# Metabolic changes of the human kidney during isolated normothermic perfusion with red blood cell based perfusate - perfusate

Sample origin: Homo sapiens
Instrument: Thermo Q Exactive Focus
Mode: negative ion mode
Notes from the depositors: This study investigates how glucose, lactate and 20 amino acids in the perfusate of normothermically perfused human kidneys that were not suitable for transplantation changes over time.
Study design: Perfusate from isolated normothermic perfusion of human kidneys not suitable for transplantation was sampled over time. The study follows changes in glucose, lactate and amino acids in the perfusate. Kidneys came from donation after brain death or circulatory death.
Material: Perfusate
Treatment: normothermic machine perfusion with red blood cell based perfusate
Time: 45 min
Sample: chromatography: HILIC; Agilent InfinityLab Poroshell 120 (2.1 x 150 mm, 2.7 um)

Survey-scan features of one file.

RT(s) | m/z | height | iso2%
564 | 114.020 | 3.7e4 | -
566 | 140.986 | 9.4e4 | -
568 | 119.001 | 3.8e4 | -
569 | 262.070 | 7.4e4 | -
569 | 276.054 | 3.5e4 | -
569 | 202.048 | 3.4e4 | -
570 | 467.153 | 5.3e4 | -
570 | 131.038 | 3.4e4 | -
571 | 198.075 | 7.3e4 | -
571 | 265.044 | 3.9e4 | -
571 | 332.084 | 2.3e5 | -
571 | 271.004 | 3.4e4 | -
571 | 229.119 | 2.7e5 | -
571 | 411.093 | 7.2e4 | -
571 | 125.011 | 4.4e4 | -
572 | 126.003 | 9.3e4 | -
573 | 129.019 | 5.9e4 | -
573 | 96.986 | 5.4e4 | -
575 | 206.011 | 4.6e4 | -
576 | 140.986 | 1.0e5 | -
577 | 119.070 | 4.3e4 | -
577 | 187.097 | 2.8e5 | -
582 | 196.059 | 6.2e4 | -
582 | 91.004 | 4.6e4 | -
583 | 96.986 | 4.8e4 | -
583 | 119.947 | 3.2e4 | -
584 | 135.030 | 1.5e5 | -
586 | 346.993 | 2.2e5 | -
587 | 224.096 | 6.1e4 | -
587 | 119.000 | 4.7e4 | -
588 | 176.984 | 7.5e4 | -
588 | 173.957 | 3.8e4 | -
588 | 154.947 | 4.8e4 | -
589 | 141.061 | 3.6e4 | -
589 | 213.013 | 4.3e4 | -
589 | 157.976 | 4.0e4 | -
590 | 231.023 | 2.6e5 | -
590 | 143.021 | 1.2e5 | -
591 | 101.981 | 4.1e4 | -
591 | 147.049 | 1.2e5 | -
591 | 158.989 | 3.8e4 | -
593 | 220.971 | 5.9e4 | -
594 | 96.986 | 4.8e4 | -
594 | 232.979 | 6.9e4 | -
594 | 143.991 | 4.2e4 | -
595 | 120.012 | 5.2e4 | -
597 | 181.009 | 8.2e4 | -
597 | 189.997 | 4.2e4 | -
597 | 144.975 | 3.6e4 | -
597 | 223.020 | 1.5e5 | -
597 | 140.972 | 3.6e4 | -
599 | 450.085 | 5.3e4 | -
599 | 160.061 | 7.5e4 | -
600 | 102.056 | 3.5e4 | -
600 | 149.045 | 1.5e5 | -
601 | 235.974 | 2.6e5 | -
601 | 236.971 | 1.4e5 | -
601 | 428.103 | 1.4e5 | -
602 | 116.035 | 7.0e4 | -
602 | 217.003 | 1.7e5 | -
602 | 119.000 | 4.9e4 | -
603 | 222.135 | 9.5e4 | -
603 | 225.062 | 3.4e4 | -
604 | 368.082 | 1.6e5 | -
604 | 96.986 | 4.8e4 | -
604 | 326.109 | 3.6e4 | -
605 | 201.025 | 7.9e4 | -
605 | 245.043 | 3.9e4 | -
605 | 187.072 | 1.5e5 | -
606 | 119.070 | 4.8e4 | -
607 | 217.030 | 8.8e4 | -
608 | 215.033 | 2.8e5 | -
610 | 124.025 | 3.7e4 | -
612 | 105.019 | 2.8e5 | -
613 | 180.059 | 7.7e4 | -
614 | 278.981 | 3.7e4 | -
614 | 171.066 | 1.8e5 | -
616 | 105.019 | 2.9e5 | -
616 | 308.061 | 5.4e4 | -
617 | 119.071 | 4.1e4 | -
618 | 154.966 | 2.4e5 | -
620 | 119.000 | 4.8e4 | -
621 | 158.046 | 1.4e5 | -
622 | 122.033 | 4.0e4 | -
624 | 130.051 | 6.9e4 | -
624 | 201.113 | 4.3e4 | -
625 | 170.043 | 1.7e5 | -
625 | 89.044 | 1.2e5 | -
625 | 186.077 | 9.9e4 | -
625 | 264.088 | 8.7e4 | -
625 | 115.921 | 2.7e5 | -
625 | 144.030 | 5.0e4 | -
625 | 364.019 | 4.7e4 | -
625 | 125.900 | 3.2e4 | -
626 | 370.061 | 9.2e4 | -
626 | 375.126 | 8.4e4 | -
626 | 184.028 | 6.2e4 | -
626 | 298.114 | 4.5e4 | -
626 | 187.966 | 7.4e4 | -
626 | 308.099 | 6.1e4 | -
626 | 132.923 | 5.6e4 | -
627 | 145.098 | 1.3e5 | -
627 | 203.029 | 1.5e5 | -
627 | 119.001 | 4.2e4 | -
627 | 125.900 | 3.3e4 | -
628 | 157.050 | 1.5e5 | -
628 | 91.050 | 8.8e4 | -
628 | 304.079 | 7.2e4 | -
628 | 151.026 | 1.9e5 | -
628 | 200.054 | 6.7e4 | -
628 | 143.916 | 5.0e4 | -
628 | 214.022 | 3.8e4 | -
629 | 214.039 | 3.4e4 | -
629 | 181.014 | 3.3e4 | -
630 | 123.989 | 6.6e4 | -
630 | 119.054 | 6.5e4 | -
630 | 160.081 | 3.4e4 | -
631 | 304.053 | 6.5e4 | -
631 | 292.016 | 4.0e4 | -
631 | 405.137 | 3.2e4 | -
631 | 166.023 | 2.8e5 | -
632 | 173.093 | 3.7e4 | -
632 | 158.046 | 1.2e5 | -
634 | 122.033 | 4.8e4 | -
635 | 215.040 | 5.8e4 | -
635 | 195.906 | 1.3e5 | -
636 | 217.108 | 1.7e5 | -
636 | 212.066 | 5.6e4 | -
636 | 192.911 | 4.9e4 | -
637 | 152.044 | 5.1e4 | -
637 | 143.035 | 7.9e4 | -
637 | 272.063 | 5.5e4 | -
637 | 119.071 | 4.0e4 | -
637 | 417.148 | 6.7e4 | -
638 | 135.030 | 2.7e5 | -
639 | 142.996 | 6.2e4 | -
640 | 99.006 | 2.8e5 | -
640 | 116.047 | 4.6e4 | -
641 | 100.986 | 4.3e4 | -
641 | 187.109 | 2.5e5 | -
641 | 123.027 | 5.7e4 | -
642 | 555.154 | 7.6e4 | -
642 | 152.986 | 4.0e4 | -
642 | 98.972 | 6.8e4 | -
642 | 208.935 | 3.6e4 | -
642 | 196.903 | 3.5e4 | -
643 | 158.046 | 1.2e5 | -
643 | 230.039 | 5.6e4 | -
643 | 122.033 | 4.9e4 | -
643 | 119.000 | 4.7e4 | -
643 | 615.175 | 4.2e4 | -
643 | 201.077 | 3.8e4 | -
643 | 167.044 | 3.3e4 | -
644 | 319.027 | 3.7e4 | -
644 | 173.045 | 7.1e4 | -
644 | 142.979 | 6.4e4 | -
644 | 290.037 | 3.7e4 | -
644 | 235.954 | 1.7e5 | -
644 | 203.056 | 1.3e5 | -
644 | 404.105 | 9.1e4 | -
644 | 331.063 | 5.2e4 | -
644 | 233.103 | 4.5e4 | -
644 | 416.145 | 4.3e4 | -
644 | 231.087 | 3.3e4 | -
645 | 203.093 | 4.0e4 | -
645 | 249.098 | 3.8e4 | -
645 | 101.024 | 2.7e5 | -
645 | 237.950 | 4.4e4 | -
645 | 219.087 | 4.0e4 | -
645 | 249.987 | 3.2e4 | -
645 | 191.056 | 7.7e4 | -
645 | 263.114 | 5.3e4 | -
645 | 190.018 | 5.3e4 | -
645 | 122.033 | 4.3e4 | -
646 | 189.077 | 7.5e4 | -
646 | 292.115 | 5.7e4 | -
646 | 284.920 | 5.1e4 | -
646 | 202.946 | 4.3e4 | -
646 | 74.025 | 2.9e5 | -
646 | 159.030 | 6.0e4 | -
646 | 202.036 | 4.8e4 | -
646 | 161.914 | 4.3e4 | -
647 | 202.072 | 2.1e5 | -
647 | 139.017 | 1.9e5 | -
647 | 218.067 | 1.0e5 | -
647 | 205.072 | 7.5e4 | -
647 | 202.012 | 5.7e4 | -
647 | 112.040 | 3.6e4 | -
647 | 389.038 | 3.3e4 | -
647 | 281.027 | 3.2e4 | -
647 | 175.025 | 1.4e5 | -
647 | 189.040 | 8.1e4 | -
647 | 161.009 | 6.0e4 | -
647 | 187.025 | 5.9e4 | -
647 | 460.081 | 5.7e4 | -
647 | 247.039 | 5.3e4 | -
647 | 355.089 | 4.9e4 | -
647 | 265.068 | 4.8e4 | -
647 | 299.025 | 4.8e4 | -
647 | 204.051 | 4.6e4 | -
647 | 217.072 | 3.7e4 | -
647 | 258.062 | 3.6e4 | -
647 | 205.035 | 2.1e5 | -
647 | 160.025 | 6.4e4 | -
647 | 184.061 | 5.5e4 | -
647 | 240.001 | 4.4e4 | -
648 | 138.971 | 1.5e5 | -
648 | 461.078 | 2.4e5 | -
648 | 238.942 | 1.4e5 | -
648 | 551.091 | 9.8e4 | -
648 | 432.148 | 6.0e4 | -
648 | 420.100 | 5.7e4 | -
648 | 168.981 | 9.2e4 | -
648 | 227.065 | 3.9e4 | -
649 | 182.997 | 1.3e5 | -
649 | 207.015 | 7.6e4 | -
649 | 173.072 | 4.7e4 | -
649 | 560.152 | 4.7e4 | -
649 | 146.059 | 3.8e4 | -
649 | 561.148 | 1.8e5 | -
650 | 127.051 | 1.3e5 | -
650 | 481.084 | 4.0e4 | -
651 | 216.854 | 1.6e5 | -
651 | 453.102 | 1.3e5 | -
651 | 385.095 | 1.2e5 | -
651 | 497.128 | 8.2e4 | -
651 | 533.010 | 8.0e4 | -
651 | 553.162 | 6.1e4 | -
651 | 543.106 | 4.2e4 | -
651 | 146.065 | 1.8e5 | -
651 | 737.195 | 8.3e4 | -
651 | 341.109 | 4.4e4 | -
651 | 356.919 | 6.1e4 | -
651 | 533.068 | 5.7e4 | -
651 | 391.121 | 4.9e4 | -
651 | 75.009 | 3.7e4 | -
652 | 401.130 | 6.4e4 | -
652 | 158.009 | 4.3e4 | -
652 | 105.039 | 4.0e4 | -
652 | 112.937 | 2.0e5 | -
652 | 471.049 | 2.5e5 | -
652 | 724.202 | 2.0e5 | -
652 | 379.086 | 1.4e5 | -
652 | 531.012 | 6.9e4 | -
652 | 459.033 | 4.1e4 | -
652 | 487.062 | 3.5e4 | -
653 | 119.000 | 5.4e4 | -
653 | 113.036 | 4.0e4 | -
653 | 125.900 | 3.8e4 | -
653 | 130.023 | 1.6e5 | -
653 | 119.071 | 4.6e4 | -
653 | 455.036 | 4.1e4 | -
654 | 440.110 | 6.0e4 | -
654 | 122.033 | 3.4e4 | -
654 | 75.008 | 4.5e4 | -
655 | 96.960 | 5.5e4 | -
655 | 711.106 | 4.1e4 | -
655 | 722.202 | 1.8e5 | -
656 | 220.119 | 6.2e4 | -
656 | 360.111 | 1.6e5 | -
656 | 217.854 | 4.1e4 | -
656 | 96.960 | 2.0e5 | -
656 | 369.982 | 1.6e5 | -
656 | 187.061 | 5.1e4 | -
656 | 140.986 | 3.8e4 | -
656 | 406.105 | 3.6e4 | -
656 | 329.990 | 3.3e4 | -
656 | 455.121 | 3.2e4 | -
658 | 405.102 | 2.2e5 | -
658 | 159.078 | 1.7e5 | -
658 | 635.086 | 1.3e5 | -
658 | 356.917 | 4.6e4 | -
658 | 707.111 | 2.0e5 | -
658 | 317.040 | 1.0e5 | -
658 | 132.030 | 2.3e5 | -
658 | 173.500 | 2.3e5 | -
658 | 88.012 | 3.7e4 | -
658 | 182.068 | 3.5e4 | -
659 | 174.994 | 1.7e5 | -
659 | 697.008 | 1.4e5 | 25
659 | 636.085 | 8.2e4 | -
659 | 316.541 | 6.2e4 | -
659 | 646.188 | 4.8e4 | -
659 | 122.032 | 3.3e4 | -
659 | 696.010 | 1.3e5 | -
659 | 695.011 | 7.4e4 | -
659 | 344.006 | 1.0e5 | -
660 | 122.033 | 3.3e4 | -
660 | 317.539 | 3.9e4 | -
660 | 155.081 | 3.2e4 | -
660 | 139.080 | 7.7e4 | -
660 | 370.979 | 5.8e4 | -
660 | 175.994 | 4.9e4 | -
661 | 173.082 | 2.0e5 | -
661 | 368.985 | 1.5e5 | -
661 | 155.078 | 1.4e5 | -
661 | 188.056 | 1.3e5 | -
661 | 634.088 | 1.2e5 | -
661 | 174.497 | 1.1e5 | -
661 | 159.095 | 6.0e4 | -
661 | 505.101 | 4.4e4 | -
661 | 302.005 | 4.3e4 | -
661 | 293.018 | 3.2e4 | -
661 | 156.088 | 1.5e5 | -
661 | 315.041 | 9.2e4 | -
661 | 194.927 | 8.5e4 | -
661 | 444.177 | 7.9e4 | -
661 | 112.098 | 6.3e4 | -
661 | 433.132 | 6.2e4 | -
661 | 196.885 | 4.9e4 | -
661 | 288.083 | 4.4e4 | -
661 | 98.967 | 3.8e4 | -
661 | 138.074 | 3.8e4 | -
661 | 239.094 | 3.5e4 | -
661 | 171.499 | 3.3e4 | -
662 | 190.036 | 5.2e4 | -
662 | 179.073 | 4.4e4 | -
662 | 445.969 | 4.0e4 | -
662 | 102.056 | 4.0e4 | -
662 | 168.028 | 3.9e4 | -
663 | 140.986 | 4.0e4 | -
663 | 204.051 | 3.3e4 | -
664 | 391.045 | 9.4e4 | -
664 | 678.039 | 7.4e4 | -
664 | 122.032 | 3.4e4 | -
664 | 338.017 | 6.0e4 | -
664 | 679.036 | 5.3e4 | -
664 | 446.966 | 3.9e4 | -
664 | 291.221 | 3.6e4 | -
664 | 662.062 | 3.3e4 | -
664 | 393.662 | 5.9e4 | -
665 | 677.040 | 1.4e5 | -
665 | 444.971 | 8.5e4 | -
665 | 649.194 | 5.9e4 | -
665 | 157.523 | 5.5e4 | -
665 | 290.949 | 5.0e4 | -
665 | 661.063 | 4.3e4 | -
665 | 140.986 | 4.1e4 | -
665 | 663.059 | 3.4e4 | -
665 | 671.163 | 8.0e4 | -
665 | 335.035 | 6.6e4 | -
665 | 115.040 | 1.9e5 | -
666 | 174.041 | 1.6e5 | -
666 | 174.937 | 1.3e5 | -
666 | 600.138 | 6.2e4 | -
666 | 357.286 | 3.9e4 | -
666 | 201.025 | 1.7e5 | -
666 | 216.071 | 1.1e5 | -
666 | 202.036 | 9.0e4 | -
666 | 291.215 | 6.3e4 | -
666 | 119.069 | 5.5e4 | -
666 | 329.188 | 4.4e4 | -
666 | 122.033 | 3.8e4 | -
666 | 118.942 | 3.8e4 | -
667 | 384.046 | 1.9e5 | -
667 | 98.956 | 1.5e5 | -
667 | 411.020 | 7.9e4 | -
667 | 140.986 | 4.6e4 | -
667 | 143.071 | 6.6e4 | -
667 | 119.000 | 5.4e4 | -
667 | 163.955 | 3.7e4 | -
667 | 282.962 | 3.2e4 | -
667 | 159.066 | 1.1e5 | -
667 | 476.084 | 7.0e4 | -
667 | 299.565 | 5.3e4 | -
668 | 643.090 | 9.7e4 | -
668 | 321.542 | 5.5e4 | -
668 | 122.033 | 4.3e4 | -
668 | 178.963 | 3.6e4 | -
668 | 147.030 | 1.6e5 | -
668 | 487.129 | 6.3e4 | -
668 | 583.174 | 5.8e4 | -
668 | 166.510 | 5.1e4 | -
668 | 168.006 | 4.4e4 | -
668 | 358.143 | 4.7e4 | -
669 | 88.040 | 1.3e5 | -
669 | 115.004 | 8.4e4 | -
669 | 487.062 | 3.5e4 | -
669 | 385.047 | 3.7e4 | -
669 | 687.140 | 2.8e5 | 10
669 | 161.046 | 2.3e5 | -
669 | 321.041 | 1.4e5 | -
669 | 646.257 | 5.5e4 | -
669 | 140.986 | 4.6e4 | -
670 | 291.218 | 8.1e4 | -
670 | 119.070 | 5.4e4 | -
670 | 98.967 | 4.4e4 | -
670 | 290.945 | 4.3e4 | -
670 | 328.865 | 4.0e4 | -
670 | 122.033 | 4.7e4 | -
670 | 343.568 | 3.3e4 | -
670 | 465.996 | 6.1e4 | -
671 | 290.953 | 7.2e4 | -
671 | 393.012 | 3.3e4 | -
672 | 88.040 | 1.1e5 | -
672 | 265.148 | 3.5e4 | -
672 | 637.591 | 3.9e4 | -
672 | 308.552 | 3.7e4 | -
672 | 334.027 | 1.1e5 | -
672 | 311.019 | 6.9e4 | -
